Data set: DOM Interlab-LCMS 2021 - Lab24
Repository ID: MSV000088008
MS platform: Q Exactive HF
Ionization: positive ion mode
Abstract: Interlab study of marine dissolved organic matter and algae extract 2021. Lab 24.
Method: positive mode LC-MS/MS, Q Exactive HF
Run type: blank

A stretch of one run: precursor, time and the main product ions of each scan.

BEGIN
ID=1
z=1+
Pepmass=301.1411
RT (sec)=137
|mass/charge|Relative|
|:---|:---|
|64.9319|4.2|
|183.1776|3.8|
|208.2625|4.9|
|240.9181|5.7|
|245.0801|3.9|
|301.1413|100.0|
END

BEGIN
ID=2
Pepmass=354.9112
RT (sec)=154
|mass/charge|Relative|
|:---|:---|
|57.0752|5.5|
|91.0575|20.6|
|174.8671|6.0|
|196.8665|7.0|
|200.9259|9.3|
|204.1553|6.2|
|221.1609|11.0|
|222.9083|15.3|
|240.9187|100.0|
|241.1019|6.9|
|259.1038|6.0|
|282.0672|6.5|
|285.0100|22.3|
|304.1635|6.3|
|308.9059|13.0|
|329.0438|6.8|
END

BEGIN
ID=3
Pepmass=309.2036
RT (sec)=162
|mass/charge|Relative|
|:---|:---|
|90.9768|12.0|
|92.9852|6.0|
|104.9925|16.2|
|114.9170|6.7|
|120.9365|5.0|
|140.9834|5.8|
|158.9640|6.6|
|172.9801|25.6|
|173.8113|6.3|
|215.0700|25.3|
|215.0833|13.6|
|222.9078|11.2|
|240.9184|89.1|
|304.1791|14.2|
|309.2037|100.0|
END

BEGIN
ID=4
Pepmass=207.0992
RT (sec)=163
|mass/charge|Relative|
|:---|:---|
|61.9825|6.4|
|88.9783|10.8|
|107.0811|7.3|
|170.0094|8.4|
|189.1643|17.7|
|207.0993|100.0|
END

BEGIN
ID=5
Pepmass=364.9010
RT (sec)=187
|mass/charge|Relative|
|:---|:---|
|56.9995|2.8|
|86.1206|3.1|
|203.0513|3.6|
|215.9189|3.8|
|229.2211|3.6|
|250.9561|4.4|
|267.1085|3.4|
|300.8851|100.0|
|304.1669|10.9|
END

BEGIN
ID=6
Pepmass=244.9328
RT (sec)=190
|mass/charge|Relative|
|:---|:---|
|67.0270|5.4|
|88.9782|8.6|
|115.0392|8.8|
|129.9381|5.8|
|152.9940|6.9|
|203.8166|6.1|
|240.0664|7.2|
|244.9330|100.0|
END

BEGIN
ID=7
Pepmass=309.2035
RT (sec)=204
|mass/charge|Relative|
|:---|:---|
|90.9768|11.9|
|96.0634|5.9|
|104.9926|14.4|
|123.9852|6.7|
|131.0943|6.4|
|172.9800|12.5|
|220.1979|7.8|
|222.9073|11.2|
|240.9184|55.4|
|304.1703|13.2|
|309.2038|100.0|
END

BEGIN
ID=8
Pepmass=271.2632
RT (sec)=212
|mass/charge|Relative|
|:---|:---|
|50.0788|16.7|
|135.0030|100.0|
|158.1492|18.9|
|190.0722|22.0|
|203.1020|69.7|
|242.9230|24.7|
|271.2635|49.7|
END

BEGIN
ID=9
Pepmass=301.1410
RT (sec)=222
|mass/charge|Relative|
|:---|:---|
|54.0253|5.3|
|62.0012|6.5|
|92.0627|5.8|
|101.1004|6.5|
|105.0991|6.5|
|109.9191|5.8|
|150.9738|5.4|
|164.9210|8.8|
|220.8073|6.8|
|220.8180|8.0|
|240.9181|19.8|
|241.8370|6.6|
|260.2292|5.6|
|301.1410|100.0|
END

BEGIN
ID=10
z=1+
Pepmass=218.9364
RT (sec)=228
|mass/charge|Relative|
|:---|:---|
|91.8779|1.7|
|94.0551|1.6|
|167.2066|1.6|
|200.9259|100.0|
|203.1425|1.7|
|216.2127|3.6|
|216.2256|5.1|
|218.9363|22.8|
END

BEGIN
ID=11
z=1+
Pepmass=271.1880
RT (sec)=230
|mass/charge|Relative|
|:---|:---|
|91.0762|6.4|
|132.0171|4.9|
|135.0030|39.1|
|144.9025|6.3|
|152.9504|5.5|
|168.1056|6.1|
|203.1023|13.0|
|221.1844|6.8|
|242.9216|8.3|
|271.1883|100.0|
END

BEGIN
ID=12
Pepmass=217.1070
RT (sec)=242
|mass/charge|Relative|
|:---|:---|
|69.0701|15.5|
|80.9479|6.5|
|89.0598|10.4|
|111.0441|19.1|
|111.1170|24.1|
|129.0549|8.4|
|129.1276|4.8|
|155.0703|38.0|
|172.2008|4.2|
|173.0811|44.9|
|199.0970|7.2|
|208.2294|4.4|
|217.1057|100.0|
END

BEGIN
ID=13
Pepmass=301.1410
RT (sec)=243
|mass/charge|Relative|
|:---|:---|
|52.9170|5.5|
|85.0479|6.5|
|85.0508|7.0|
|144.0695|6.7|
|164.9209|24.5|
|170.0152|7.9|
|220.8181|9.6|
|237.7962|6.2|
|240.9184|19.1|
|250.9552|11.9|
|301.1412|100.0|
END

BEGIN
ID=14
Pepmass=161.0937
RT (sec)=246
|mass/charge|Relative|
|:---|:---|
|87.0440|10.0|
|90.9767|6.4|
|101.0596|22.2|
|101.9980|6.7|
|119.0857|8.3|
|129.0546|17.2|
|133.0648|23.7|
|141.0109|6.6|
|161.0962|100.0|
END

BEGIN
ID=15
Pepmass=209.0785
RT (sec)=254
|mass/charge|Relative|
|:---|:---|
|52.9283|4.6|
|52.9364|4.5|
|59.9922|4.7|
|140.9591|100.0|
|150.1524|6.3|
|162.9409|6.9|
|171.1544|6.1|
|191.0594|6.4|
|209.0785|19.2|
END

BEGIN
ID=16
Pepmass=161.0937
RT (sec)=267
|mass/charge|Relative|
|:---|:---|
|87.0440|14.9|
|101.0598|20.3|
|110.9740|7.4|
|129.0544|17.1|
|130.8765|6.0|
|133.0649|13.7|
|161.0962|100.0|
END

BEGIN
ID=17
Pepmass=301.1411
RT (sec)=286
|mass/charge|Relative|
|:---|:---|
|54.9187|6.4|
|60.0026|6.5|
|63.0623|6.5|
|89.8666|7.5|
|121.9937|8.6|
|139.0375|7.6|
|164.9204|19.1|
|166.8772|7.3|
|220.8290|13.4|
|240.9189|26.2|
|301.1412|100.0|
END

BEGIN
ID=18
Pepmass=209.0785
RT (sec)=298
|mass/charge|Relative|
|:---|:---|
|91.9584|5.6|
|95.0856|5.5|
|140.9592|100.0|
|149.9920|5.1|
|152.8818|5.5|
|162.9411|7.2|
|176.1294|6.5|
|191.0592|8.5|
|202.1535|6.1|
|209.0788|12.0|
END

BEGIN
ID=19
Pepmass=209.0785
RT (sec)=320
|mass/charge|Relative|
|:---|:---|
|73.8877|6.3|
|140.9591|100.0|
|162.9406|8.2|
|191.0589|11.3|
|209.0785|24.6|
END

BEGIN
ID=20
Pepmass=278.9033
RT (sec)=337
|mass/charge|Relative|
|:---|:---|
|101.8721|3.6|
|149.0235|35.5|
|169.1770|3.4|
|200.9268|5.0|
|278.9034|100.0|
END

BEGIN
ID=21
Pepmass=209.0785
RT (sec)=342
|mass/charge|Relative|
|:---|:---|
|104.0827|4.7|
|120.8376|5.8|
|132.9848|4.3|
|135.8582|4.8|
|140.9590|100.0|
|162.9409|6.6|
|197.1925|5.0|
|209.0786|22.9|
END

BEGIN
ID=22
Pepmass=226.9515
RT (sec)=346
|mass/charge|Relative|
|:---|:---|
|77.8838|2.4|
|90.9767|100.0|
|158.9642|15.3|
END

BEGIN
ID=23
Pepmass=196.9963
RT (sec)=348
|mass/charge|Relative|
|:---|:---|
|50.0272|3.8|
|63.0462|3.5|
|90.9211|3.9|
|95.0857|6.1|
|111.8699|3.7|
|178.9859|7.3|
|196.9964|100.0|
END

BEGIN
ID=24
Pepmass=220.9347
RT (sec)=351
|mass/charge|Relative|
|:---|:---|
|77.8834|3.9|
|84.9597|4.6|
|90.9767|100.0|
|98.9753|2.6|
|116.9856|3.9|
|134.9963|3.5|
|157.9234|3.0|
|163.0280|2.9|
|175.0640|3.1|
|179.0231|3.4|
|191.9412|3.6|
|193.0384|3.1|
|200.9465|6.6|
|203.0228|5.5|
|203.0587|10.5|
|204.0287|2.5|
END

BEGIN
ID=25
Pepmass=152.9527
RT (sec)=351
|mass/charge|Relative|
|:---|:---|
|56.9651|2.0|
|97.0649|1.0|
|98.9754|22.0|
|107.0855|1.4|
|111.0441|2.7|
|116.9860|47.4|
|125.0596|2.3|
|134.9422|1.5|
|134.9966|100.0|
|135.1169|1.8|
|152.9527|6.6|
END

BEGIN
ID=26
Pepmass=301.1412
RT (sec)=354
|mass/charge|Relative|
|:---|:---|
|136.9142|2.9|
|168.1798|2.7|
|219.8641|4.7|
|232.9279|4.5|
|236.9058|6.9|
|250.9390|6.0|
|254.9156|36.2|
|264.9001|12.8|
|272.9261|40.5|
|277.9276|2.8|
|282.9107|100.0|
|290.9373|3.9|
|301.1414|34.2|
END

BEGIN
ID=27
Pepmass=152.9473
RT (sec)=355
|mass/charge|Relative|
|:---|:---|
|56.9651|2.5|
|98.9754|23.7|
|111.0441|1.6|
|116.9860|45.5|
|125.0599|1.4|
|134.9424|1.3|
|134.9966|100.0|
END

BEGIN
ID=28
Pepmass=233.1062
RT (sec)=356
|mass/charge|Relative|
|:---|:---|
|56.9652|2.3|
|61.9915|2.3|
|79.9756|2.3|
|84.9598|59.6|
|102.9704|16.7|
|116.9860|3.2|
|120.9809|10.4|
|133.0411|3.4|
|134.9965|6.5|
|158.9279|38.3|
|163.0277|3.7|
|165.0446|2.9|
|176.9385|95.6|
|186.9228|19.8|
|191.0590|7.4|
|194.9491|51.7|
|204.9335|100.0|
|205.0748|8.1|
|209.0696|4.9|
|214.9178|15.2|
|214.9893|5.1|
|215.0592|5.5|
|215.0954|5.7|
|219.2138|4.6|
|222.9440|88.0|
|223.0851|4.5|
|233.1062|40.7|
END

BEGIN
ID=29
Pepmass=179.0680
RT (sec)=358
|mass/charge|Relative|
|:---|:---|
|56.9651|16.1|
|57.0702|2.4|
|68.0724|1.7|
|84.9598|100.0|
|98.9754|15.8|
|102.9703|31.2|
|116.9860|25.1|
|120.9809|26.5|
|133.0173|30.5|
|134.9966|45.8|
|135.1181|1.8|
|138.9915|6.1|
|143.0015|3.4|
|151.0279|44.5|
|153.0072|17.5|
|161.0122|86.4|
|161.0658|3.1|
|169.0385|6.3|
|179.0681|8.2|
END

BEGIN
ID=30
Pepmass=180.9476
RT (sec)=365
|mass/charge|Relative|
|:---|:---|
|56.9652|5.0|
|84.9598|19.7|
|98.8882|1.9|
|98.9755|11.9|
|102.9703|10.2|
|116.1071|2.3|
|116.9860|28.0|
|119.0018|5.5|
|120.9809|4.4|
|134.9966|50.8|
|137.0123|6.0|
|145.0175|10.2|
|153.0072|17.9|
|162.9574|2.9|
|162.9916|17.4|
|163.0278|100.0|
|170.9636|7.6|
|172.1298|2.3|
END
